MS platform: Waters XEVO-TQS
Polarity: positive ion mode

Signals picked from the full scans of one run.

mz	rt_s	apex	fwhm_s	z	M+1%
292.808	183	2.7e6	65	-	-
148.666	183	2.7e6	69	-	-
223.204	183	2.5e6	31	-	-
102.238	183	2.3e6	35	-	-
163.907	183	2.3e6	14	-	-
295.945	183	2.0e6	20	-	-
129.903	183	1.8e6	10	-	-
131.440	185	9.2e6	16	-	-
128.110	185	8.6e6	8	-	-
127.854	185	6.6e6	14	-	-
127.918	185	5.8e6	16	-	-
100.893	185	4.4e6	108	-	-
127.726	185	3.6e6	35	-	-
127.982	187	5.1e6	22	-	-
179.212	187	3.3e6	43	-	-
235.627	187	3.0e6	92	-	-
178.956	187	2.4e6	16	-	-
145.721	187	2.1e6	24	-	-
223.268	187	1.8e6	18	-	-
111.267	189	1.5e7	31	-	-
111.331	189	1.3e7	12	-	-
111.844	189	1.3e7	33	-	-
111.011	189	1.3e7	12	-	-
112.036	189	1.2e7	39	-	-
111.972	189	1.2e7	35	-	-
110.883	189	1.1e7	22	-	-
110.947	189	1.1e7	14	-	-
111.396	189	1.1e7	22	-	-
112.164	189	1.0e7	31	-	-
111.908	189	1.0e7	12	-	-
111.716	189	1.0e7	29	-	-
113.061	189	9.3e6	12	-	-
113.125	189	8.8e6	8	-	-
111.652	189	8.5e6	29	-	-
112.356	189	8.0e6	35	-	-
112.997	189	7.8e6	8	-	-
113.189	189	7.4e6	12	-	-
113.317	189	5.9e6	35	-	-
111.524	189	4.4e6	37	-	-
113.381	189	4.3e6	35	-	-
149.051	189	4.1e6	45	-	-
150.395	189	3.3e6	65	-	-
293.256	189	3.3e6	57	-	-
181.710	189	3.3e6	20	-	-
149.243	189	3.3e6	77	-	-
177.291	189	3.0e6	29	-	-
178.828	189	3.0e6	18	-	-
148.730	189	2.7e6	39	-	-
178.572	189	2.6e6	16	-	-
134.322	189	2.4e6	16	-	-
149.307	189	2.2e6	20	-	-
87.508	189	1.7e6	12	-	-
126.125	191	8.1e6	12	-	-
125.612	191	5.4e6	20	-	-
221.091	191	4.3e6	110	-	-
151.228	191	3.5e6	35	-	-
178.508	191	3.2e6	47	-	-
152.189	191	3.2e6	22	-	-
220.771	191	3.2e6	45	-	-
118.376	191	3.0e6	24	-	-
148.602	191	3.0e6	67	-	-
233.770	191	2.6e6	27	-	-
223.653	191	2.4e6	29	-	-
292.744	191	2.1e6	16	-	-
56.063	191	2.1e6	24	-	-
84.818	193	4.8e6	29	-	-
85.010	193	4.4e6	37	-	-
134.194	193	3.1e6	10	-	-
293.384	193	2.7e6	27	-	-
114.405	193	2.4e6	14	-	-
178.700	193	1.9e6	18	-	-
85.395	193	1.8e6	18	-	-
111.203	195	1.5e7	16	-	-
111.139	195	1.5e7	18	-	-
111.075	195	1.4e7	24	-	-
110.755	195	1.2e7	20	-	-
110.627	195	8.7e6	16	-	-
86.804	195	5.3e6	22	-	-
87.252	195	4.1e6	8	-	-
86.612	195	3.7e6	20	-	-
87.060	195	3.3e6	8	-	-
139.957	195	2.8e6	22	-	-
161.346	195	2.7e6	22	-	-
216.929	195	2.6e6	71	-	-
153.213	195	2.2e6	14	-	-
55.679	195	1.6e6	18	-	-
139.573	195	1.6e6	14	-	-
118.312	197	3.4e6	141	-	-
222.948	197	2.8e6	45	-	-
117.671	197	2.7e6	73	-	-
141.878	197	2.5e6	22	-	-
182.414	197	2.1e6	14	-	-
100.957	199	3.0e6	29	-	-
177.547	199	2.9e6	33	-	-
138.869	199	2.8e6	47	-	-
194.645	199	2.6e6	33	-	-
140.085	201	3.3e6	16	-	-
295.881	201	3.0e6	31	-	-
177.163	201	2.9e6	59	-	-
86.548	201	2.8e6	18	-	-
101.789	201	2.3e6	14	-	-
138.804	201	1.8e6	14	-	-
125.740	203	5.6e6	82	-	-
125.869	203	5.5e6	75	-	-
101.149	203	4.9e6	12	-	-
101.213	203	4.2e6	16	-	-
134.002	203	4.0e6	141	-	-
122.154	203	3.6e6	22	-	-
101.085	203	3.5e6	102	-	-
293.320	203	2.7e6	31	-	-
100.637	203	2.3e6	22	-	-
236.203	203	2.2e6	43	-	-
101.982	203	2.1e6	24	-	-
123.883	203	2.1e6	12	-	-
133.681	203	2.1e6	31	-	-
194.965	205	4.0e6	65	-	-
195.349	205	3.2e6	18	-	-
216.801	205	3.1e6	45	-	-
235.499	205	2.7e6	39	-	-
88.341	205	2.4e6	96	-	-
217.185	205	2.4e6	41	-	-
69.320	205	2.2e6	14	-	-
130.992	207	2.2e7	14	-	-
131.056	207	2.0e7	10	-	-
131.248	207	1.9e7	10	-	-
131.184	207	1.7e7	10	-	-
130.928	207	1.7e7	10	-	-
130.864	207	1.7e7	12	-	-
130.800	207	1.6e7	18	-	-
110.883	207	1.2e7	10	-	-
130.736	207	1.2e7	12	-	-
131.376	207	1.1e7	20	-	-
130.543	207	7.5e6	16	-	-
86.996	207	6.4e6	18	-	-
128.366	207	4.9e6	14	-	-
86.740	207	3.6e6	18	-	-
293.128	207	3.4e6	55	-	-
86.676	207	3.4e6	20	-	-
128.558	207	3.1e6	71	-	-
133.809	207	2.9e6	61	-	-
216.865	207	2.9e6	71	-	-
128.622	207	2.7e6	35	-	-
96.858	207	2.5e6	16	-	-
235.563	207	2.4e6	22	-	-
233.962	207	2.3e6	20	-	-
173.001	207	1.7e6	22	-	-
128.046	209	4.5e6	41	-	-
128.110	209	3.6e6	18	-	-
117.736	209	3.3e6	73	-	-
113.381	209	3.0e6	18	-	-
112.612	209	3.0e6	20	-	-
296.137	209	2.8e6	31	-	-
292.872	209	2.3e6	18	-	-
296.009	209	1.8e6	14	-	-
235.435	209	1.8e6	20	-	-
177.227	211	4.0e6	73	-	-
194.837	211	3.8e6	67	-	-
194.901	211	3.2e6	122	-	-
151.228	211	3.1e6	27	-	-
97.819	211	2.3e6	14	-	-
280.514	211	2.3e6	20	-	-
146.041	211	2.0e6	27	-	-
145.465	211	1.9e6	29	-	-
131.440	213	6.0e6	45	-	-
84.754	213	4.8e6	49	-	-
84.562	213	3.7e6	16	-	-
130.031	213	3.3e6	35	-	-
88.277	213	3.3e6	112	-	-
182.286	213	2.5e6	12	-	-
146.361	213	2.1e6	12	-	-
193.684	215	4.1e6	33	-	-
87.828	215	3.9e6	88	-	-
112.804	215	3.2e6	22	-	-
176.779	215	2.8e6	67	-	-
87.572	215	2.6e6	12	-	-
101.853	215	2.3e6	18	-	-
145.849	215	1.9e6	33	-	-
199.255	217	3.9e6	106	-	-
221.155	217	3.7e6	90	-	-
199.127	217	3.1e6	12	-	-
217.057	217	3.0e6	61	-	-
238.893	217	2.3e6	29	-	-
223.012	217	2.1e6	22	-	-
118.376	217	1.6e6	14	-	-
111.780	219	4.0e6	14	-	-
121.962	219	3.8e6	29	-	-
111.652	219	3.1e6	12	-	-
179.148	219	2.4e6	41	-	-
181.646	219	2.3e6	29	-	-
138.997	219	1.8e6	29	-	-
55.743	219	1.6e6	20	-	-
111.588	221	3.6e6	12	-	-
224.421	221	3.0e6	35	-	-
145.913	221	2.5e6	18	-	-
222.820	221	2.2e6	12	-	-
179.020	221	2.0e6	16	-	-
111.716	223	4.3e6	12	-	-
195.413	223	3.0e6	10	-	-
198.935	223	2.0e6	18	-	-
111.203	225	1.3e7	14	-	-
